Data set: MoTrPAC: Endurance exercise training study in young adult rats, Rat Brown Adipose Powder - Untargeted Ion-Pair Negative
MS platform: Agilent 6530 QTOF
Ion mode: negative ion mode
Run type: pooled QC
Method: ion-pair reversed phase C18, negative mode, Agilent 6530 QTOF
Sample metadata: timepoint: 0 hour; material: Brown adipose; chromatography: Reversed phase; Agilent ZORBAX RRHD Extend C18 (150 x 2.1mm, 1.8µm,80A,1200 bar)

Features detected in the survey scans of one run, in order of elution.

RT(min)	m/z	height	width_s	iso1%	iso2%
14.34	962.985	2.3e3	12	-	-
14.34	939.996	2.2e3	25	-	-
14.34	957.996	2.2e3	31	-	-
14.34	961.994	2.2e3	30	-	-
14.34	938.987	2.1e3	27	-	-
14.34	896.962	2.0e3	14	-	-
14.34	541.373	1.9e3	4	-	-
14.35	972.230	4.4e3	7	51	-
14.35	1108.006	3.6e3	35	-	-
14.35	1138.007	3.3e3	23	92	96
14.35	1062.002	3.3e3	36	-	-
14.35	1172.012	3.2e3	38	-	-
14.35	1110.013	3.1e3	38	-	-
14.35	1136.008	3.0e3	23	-	-
14.35	1070.006	3.0e3	36	-	-
14.35	1190.012	3.0e3	34	-	-
14.35	1098.003	2.9e3	31	-	-
14.35	1154.009	2.8e3	40	-	-
14.35	1114.011	2.8e3	38	-	-
14.35	973.999	2.6e3	35	-	-
14.35	971.996	2.2e3	26	-	-
14.35	964.986	2.0e3	33	-	-
14.37	744.922	3.6e3	4	-	-
14.37	1173.997	3.3e3	9	-	-
14.37	1025.999	3.0e3	23	-	-
14.37	1124.007	3.0e3	39	-	-
14.37	1084.005	3.0e3	34	-	-
14.37	1048.007	3.0e3	25	-	-
14.37	993.998	2.8e3	39	-	-
14.37	1118.009	2.8e3	39	-	-
14.37	1106.011	2.8e3	32	-	-
14.37	1074.006	2.7e3	40	-	-
14.37	970.003	2.4e3	41	-	-
14.37	560.258	2.0e3	10	-	-
14.39	605.031	4.4e3	5	-	-
14.39	1160.012	3.5e3	28	-	-
14.39	1092.007	3.3e3	34	-	-
14.39	1058.003	3.3e3	30	-	-
14.39	520.059	3.1e3	7	-	-
14.39	1170.012	3.1e3	37	-	-
14.39	1164.014	3.1e3	36	-	-
14.39	774.979	3.0e3	4	-	-
14.39	1178.009	3.0e3	19	-	-
14.39	1050.008	2.9e3	29	-	-
14.39	1016.001	2.8e3	31	-	-
14.39	998.002	2.6e3	33	-	-
14.39	1022.004	2.6e3	29	-	-
14.39	538.277	2.5e3	7	-	-
14.39	943.998	2.1e3	36	-	-
14.39	909.988	2.0e3	23	-	-
14.39	923.996	2.0e3	25	-	-
14.39	925.994	1.9e3	30	-	-
14.39	963.987	1.9e3	8	-	-
14.40	350.111	8.3e3	5	-	-
14.40	435.084	4.2e3	5	-	-
14.40	1064.000	2.9e3	35	-	-
14.40	1120.009	2.9e3	37	-	-
14.40	1036.004	2.8e3	31	-	-
14.40	1010.000	2.8e3	33	-	-
14.40	1002.002	2.7e3	38	-	-
14.40	977.985	2.2e3	8	-	-
14.40	1018.271	2.2e3	10	60	-
14.42	979.982	7.0e3	43	-	-
14.42	309.139	4.4e3	6	-	-
14.42	440.141	4.2e3	4	-	-
14.42	567.294	3.7e3	4	55	-
14.42	496.289	3.6e3	17	-	-
14.42	379.140	3.5e3	10	-	-
14.42	1158.008	3.1e3	39	-	-
14.42	1102.008	2.8e3	42	-	-
14.42	981.990	2.7e3	37	-	-
14.42	397.123	2.5e3	4	-	-
14.44	503.296	6.9e3	5	-	-
14.44	1080.007	2.9e3	13	-	-
14.44	1019.999	2.8e3	29	-	-
14.44	942.000	1.9e3	34	-	-
14.45	948.237	7.4e3	7	45	-
14.45	520.267	5.9e3	5	43	-
14.45	1061.909	5.1e3	11	-	-
14.45	1040.003	3.3e3	40	-	-
14.45	354.211	3.3e3	8	-	-
14.45	1032.000	2.9e3	24	-	-
14.45	1013.998	2.9e3	24	-	-
14.45	1077.996	2.8e3	9	-	-
14.45	648.312	2.5e3	4	-	-
14.45	970.217	2.2e3	7	-	-
14.45	945.993	2.2e3	39	-	-
14.45	1049.002	1.9e3	17	-	-
14.45	903.983	1.9e3	8	-	-
14.47	787.219	6.4e3	8	36	22
14.47	872.193	6.2e3	8	37	-
14.47	617.271	6.1e3	7	62	26
14.47	702.245	5.8e3	8	46	-
14.47	957.167	5.4e3	8	48	22
14.47	595.290	4.7e3	6	43	-
14.47	1146.885	4.5e3	11	-	-
14.47	1127.117	4.0e3	7	50	29
14.47	1174.015	3.2e3	43	-	-
14.47	1066.004	3.2e3	34	-	-
14.47	1118.016	2.9e3	12	-	-
14.47	1044.003	2.9e3	29	-	-
14.47	1052.007	2.8e3	32	-	-
14.47	1046.002	2.6e3	28	-	-
14.47	1184.015	2.5e3	22	-	-
14.47	1011.998	2.5e3	36	-	-
14.47	987.997	2.5e3	27	-	-
14.47	955.998	2.4e3	37	-	-
14.47	967.991	2.0e3	24	-	-
14.47	947.993	1.9e3	37	-	-
14.47	949.992	1.8e3	16	-	-
14.49	891.964	8.9e3	10	31	21
14.49	976.941	7.1e3	11	-	-
14.49	494.279	4.1e3	21	-	-
14.49	1156.009	3.5e3	29	-	-
14.49	1076.001	3.0e3	9	-	-
14.49	1198.013	3.0e3	37	-	-
14.49	937.993	2.1e3	21	-	-
14.49	1119.003	1.9e3	14	-	-
14.49	912.001	1.9e3	12	-	-
14.50	472.323	4.2e3	5	-	-
14.50	309.144	4.1e3	6	-	-
14.50	794.926	3.3e3	5	-	-
14.50	1182.014	2.8e3	42	-	-
14.50	1148.003	2.5e3	14	-	-
14.50	1076.984	2.1e3	18	-	-
14.52	489.346	3.1e3	8	-	-
14.52	933.985	1.9e3	11	-	-
14.54	1044.294	9.8e3	5	56	-
14.54	279.153	8.7e3	5	-	-
14.54	291.186	3.2e3	4	-	-
14.54	810.569	2.7e3	9	-	-
14.54	868.033	2.4e3	11	-	-
14.54	397.135	2.1e3	5	-	-
14.54	1169.016	2.0e3	8	-	-
14.55	388.231	5.7e3	5	-	-
14.55	1081.683	5.0e3	8	-	-
14.55	1178.014	2.7e3	17	-	-
14.55	498.326	2.1e3	4	-	-
14.57	316.911	4.2e3	10	-	-
14.57	283.230	3.1e3	5	-	-
14.57	1164.002	2.2e3	10	-	-
14.57	998.256	2.0e3	10	-	-
14.59	581.316	5.1e3	5	-	-
14.59	489.353	3.5e3	18	-	-
14.59	853.189	3.2e3	6	-	-
14.59	1136.013	2.8e3	14	-	-
14.59	938.163	1.9e3	5	-	-
14.60	808.575	9.0e3	18	-	-
14.60	529.315	6.2e3	8	40	-
14.60	1160.918	2.9e3	14	-	-
14.60	592.310	2.3e3	6	-	-
14.60	730.597	2.3e3	8	72	-
14.62	905.989	7.4e3	15	35	27
14.62	990.967	5.3e3	16	45	-
14.62	1075.947	4.3e3	6	-	-
14.62	652.066	4.2e3	11	45	-
14.62	565.318	2.5e3	7	-	-
14.62	1168.021	2.4e3	16	-	-
14.62	527.312	1.9e3	11	-	-
14.62	995.406	1.8e3	4	-	-
14.64	505.331	7.8e3	4	-	-
14.64	227.196	6.3e3	5	-	-
14.64	745.447	6.2e3	5	51	-
14.64	518.255	5.8e3	6	-	-
14.64	389.300	5.0e3	11	-	-
14.64	543.353	4.5e3	5	-	-
14.64	280.154	4.3e3	20	-	-
14.64	754.502	3.0e3	4	-	-
14.64	767.429	3.0e3	5	-	-
14.64	688.206	2.5e3	6	-	-
14.64	737.416	2.3e3	5	-	-
14.64	1105.996	2.3e3	5	-	-
14.64	293.172	2.2e3	13	-	-
14.64	297.233	2.0e3	6	-	-
14.65	314.163	8.2e3	9	-	-
14.65	557.414	6.5e3	8	32	-
14.65	824.534	5.8e3	9	-	-
14.65	323.161	4.4e3	13	-	-
14.65	570.309	2.9e3	28	-	-
14.65	1052.012	2.4e3	15	-	-
14.65	283.256	2.0e3	5	-	-
14.67	393.162	8.5e3	10	-	-
14.67	809.581	5.7e3	11	56	19
14.67	611.362	4.5e3	10	-	-
14.67	1155.163	3.9e3	10	54	-
14.67	374.155	2.7e3	10	-	-
14.67	1160.010	2.1e3	7	-	-
14.69	900.237	9.9e3	10	41	23
14.69	821.014	9.8e3	11	27	-
14.69	985.211	7.6e3	9	47	-
14.69	1000.284	7.3e3	7	-	-
14.69	1070.189	5.6e3	10	46	33
14.69	1020.309	4.1e3	7	49	-
14.69	470.251	3.6e3	7	-	-
14.69	730.606	3.0e3	12	-	-
14.69	817.263	2.7e3	9	-	-
14.69	551.305	2.1e3	13	-	-
14.70	603.296	4.2e3	5	-	-
14.70	568.266	3.2e3	4	-	-
14.70	328.191	2.9e3	11	-	-
14.72	1075.968	3.4e3	7	-	-
14.74	474.340	3.5e3	4	-	-
14.74	526.310	2.8e3	5	-	-
14.74	810.591	2.6e3	4	-	-
14.74	1038.017	2.0e3	12	-	-
14.75	540.309	6.8e3	6	-	-
14.75	397.220	5.8e3	6	-	-
14.75	953.428	5.1e3	8	-	-
14.75	931.447	4.9e3	8	-	-
14.77	589.380	8.8e3	5	-	-
14.77	701.284	5.1e3	4	-	-
14.77	579.298	4.9e3	5	-	-
14.77	826.778	3.4e3	4	-	-
14.79	959.194	7.9e3	6	-	-
14.79	486.876	5.9e3	8	-	-
14.79	656.831	5.1e3	8	-	-
14.79	316.921	2.7e3	8	-	-
14.80	522.301	1.0e4	6	-	-
14.80	571.851	5.9e3	8	-	-
14.80	597.294	5.0e3	4	-	-
14.80	741.809	3.8e3	10	-	-
14.80	911.762	2.8e3	8	-	-
14.82	557.426	6.2e3	5	-	-
14.82	489.365	3.3e3	9	-	-
14.82	382.131	2.2e3	16	-	-
14.82	397.150	2.0e3	9	-	-
14.84	323.189	9.9e3	4	-	-
14.84	531.274	9.2e3	5	34	-
14.84	835.050	7.3e3	10	-	-
14.84	1089.993	3.0e3	13	-	-
14.84	829.293	2.9e3	9	-	-
14.84	659.344	2.5e3	10	-	-
14.84	561.357	2.5e3	57	55	-
14.85	750.072	7.7e3	11	-	-
14.85	843.314	4.8e3	10	56	23
14.85	758.336	4.7e3	10	40	24
14.85	471.216	3.4e3	4	-	-
14.85	535.241	3.0e3	4	-	-
14.85	605.246	2.8e3	7	-	-
14.85	637.363	2.4e3	10	47	-
14.85	554.301	2.2e3	25	-	-
14.85	669.297	2.1e3	6	-	-
14.85	1098.244	2.1e3	9	53	-
14.87	976.307	9.9e3	8	52	-
14.87	651.376	7.9e3	9	50	27
14.87	603.351	7.5e3	6	-	-
14.87	552.332	7.4e3	6	30	-
14.87	673.358	7.1e3	9	54	20
14.87	557.385	6.7e3	4	-	-
14.87	407.188	5.5e3	11	31	-
14.87	654.306	5.3e3	6	28	-
14.87	378.157	3.9e3	4	-	-
14.87	640.284	2.5e3	5	-	-
14.87	818.500	2.3e3	5	57	-
14.87	852.586	2.1e3	9	-	-
14.89	592.253	5.2e3	6	-	-
14.89	833.467	2.4e3	4	-	-
14.89	998.288	2.1e3	7	-	-
14.89	677.228	2.1e3	8	-	-
14.90	751.275	8.3e3	5	-	-
14.90	836.254	7.5e3	6	-	-
14.90	929.493	6.6e3	5	41	-
14.90	561.255	6.3e3	5	-	-
14.90	566.331	4.3e3	6	-	-
14.90	1006.207	3.4e3	5	-	-
14.90	1014.471	3.3e3	6	63	-
14.90	1005.005	3.2e3	12	60	-
14.90	802.470	3.0e3	5	-	-
14.90	297.244	2.5e3	9	-	-
14.92	367.216	5.6e3	5	-	-
14.92	928.291	3.6e3	11	-	-
14.92	225.186	3.1e3	8	-	-
14.92	1013.268	2.7e3	9	-	-
14.92	751.075	2.2e3	11	-	-
14.92	836.514	1.9e3	6	-	-
14.94	583.283	3.0e3	4	-	-
14.95	609.256	7.8e3	6	43	-
14.95	892.517	5.8e3	5	49	-
14.95	850.468	5.7e3	5	-	-
14.95	1026.321	4.7e3	8	53	-
14.95	714.297	4.6e3	6	-	-
14.95	303.233	4.4e3	6	-	-
14.95	694.232	4.1e3	5	-	-
14.95	594.300	4.1e3	5	-	-
14.95	435.210	3.8e3	5	-	-
14.95	872.452	3.3e3	6	-	-
14.95	799.275	3.0e3	4	-	-
14.95	779.210	2.9e3	7	-	-
14.95	567.333	2.2e3	8	-	-
14.97	826.469	8.0e3	5	42	-
14.97	972.371	7.6e3	6	54	-
14.97	811.515	6.9e3	5	-	-
14.97	1002.321	5.8e3	8	59	-
14.97	953.494	5.0e3	6	58	-
14.97	411.242	4.1e3	7	32	-
14.97	482.348	4.0e3	7	-	-
14.97	740.258	3.8e3	6	-	-
14.97	848.452	3.6e3	6	-	-
14.97	1038.473	2.4e3	11	-	-
14.97	706.283	2.4e3	7	-	-
14.97	944.943	2.1e3	6	-	-
14.97	933.431	2.1e3	10	-	-
14.97	205.083	1.9e3	6	-	-
14.99	1043.610	1.0e4	4	66	26
14.99	670.234	8.3e3	6	24	-
14.99	1148.653	7.8e3	5	72	-
14.99	945.230	6.9e3	5	26	-
14.99	755.211	6.7e3	6	26	-
14.99	526.294	6.5e3	5	-	-
14.99	1128.589	4.9e3	4	63	-
14.99	840.186	4.6e3	6	24	-
14.99	687.324	4.4e3	7	47	-
14.99	1030.210	3.6e3	5	-	-
14.99	528.303	3.0e3	4	-	-
14.99	1115.185	2.6e3	5	-	-
14.99	854.502	2.5e3	5	-	-
14.99	925.166	2.4e3	8	-	-
14.99	446.288	2.3e3	5	-	-
14.99	1010.146	2.0e3	7	-	-
15.00	741.246	7.6e3	5	-	-
15.00	1114.624	5.5e3	4	-	-
15.00	684.350	4.9e3	4	-	-
15.00	653.292	4.7e3	5	34	-
15.00	826.223	3.8e3	5	-	-
15.00	911.199	2.5e3	5	-	-
15.00	546.286	2.4e3	13	-	-
15.00	455.269	2.3e3	5	-	-
15.02	1124.652	1.0e4	5	68	24
15.02	1019.610	9.7e3	4	51	19
15.02	655.421	7.9e3	5	58	14
15.02	557.363	6.6e3	4	29	-
15.02	543.307	6.4e3	5	-	-
15.02	1104.588	3.4e3	4	-	-
15.02	620.356	3.2e3	4	-	-
15.02	970.353	2.5e3	5	40	-
15.02	1074.318	2.3e3	10	47	-
15.02	541.334	2.2e3	4	-	-
15.04	663.325	9.2e3	6	30	-
15.04	660.349	8.6e3	6	28	-
15.04	1090.622	7.0e3	4	57	-
15.04	844.516	6.6e3	6	-	-
15.04	646.234	6.2e3	6	35	-
15.04	1080.589	5.1e3	5	54	-
15.04	830.501	4.0e3	6	49	-
15.04	540.331	3.8e3	6	-	-
15.04	731.211	3.5e3	6	-	-
15.04	522.292	3.5e3	5	-	-
15.04	1097.679	3.4e3	4	53	-
15.04	1175.603	3.2e3	4	68	-
15.04	504.309	3.2e3	6	-	-
15.04	816.188	2.5e3	5	-	-
15.04	1165.566	2.0e3	5	75	-
15.04	564.338	1.9e3	9	-	-
15.05	1006.209	7.8e3	7	37	-
15.05	271.228	3.5e3	6	-	-
15.05	1176.163	3.0e3	8	-	-
15.05	816.485	1.9e3	7	-	-
15.07	858.533	7.4e3	5	46	-
15.07	1091.186	5.6e3	6	37	-
15.07	349.206	4.4e3	4	-	-
15.07	943.510	3.6e3	5	43	-
15.07	671.352	2.1e3	6	-	-
15.07	758.423	1.9e3	5	-	-
15.09	509.155	6.4e3	11	28	-
15.09	433.237	5.2e3	6	-	-
15.09	251.201	4.3e3	5	-	-
15.09	447.214	4.2e3	5	-	-
15.09	496.263	3.9e3	5	-	-
15.09	496.231	3.6e3	6	-	-
15.09	447.247	2.0e3	4	-	-
15.10	1050.320	8.5e3	7	45	-
15.10	767.260	6.2e3	5	43	-
15.10	852.238	5.0e3	5	-	-
15.10	937.215	3.0e3	5	-	-
15.10	608.348	2.8e3	5	-	-
15.10	1022.191	2.8e3	5	-	-
15.10	568.253	2.8e3	4	-	-
15.10	679.304	2.2e3	5	-	-
15.10	1072.301	2.1e3	6	-	-
15.10	975.497	2.0e3	4	-	-
15.10	421.205	1.9e3	6	-	-
15.12	307.195	9.0e3	5	-	-
15.12	567.289	3.2e3	5	-	-
15.12	611.272	2.9e3	5	-	-
15.12	472.302	2.4e3	5	-	-
15.12	471.263	1.9e3	29	-	-
15.14	631.337	1.0e4	5	34	10
15.14	647.321	4.7e3	5	52	-
15.14	628.362	4.1e3	5	52	-
15.14	231.943	2.8e3	15	-	-
15.14	1076.652	2.4e3	6	57	-
15.14	696.248	2.0e3	5	-	-
15.14	1138.634	1.9e3	4	-	-
15.15	897.231	9.5e3	6	-	-
15.15	982.208	6.6e3	6	-	-
15.15	1067.186	4.9e3	6	41	-
15.15	573.423	4.8e3	5	43	-
15.15	834.532	4.3e3	6	40	23
15.15	639.328	3.7e3	5	-	-
15.15	1052.654	3.6e3	4	60	-
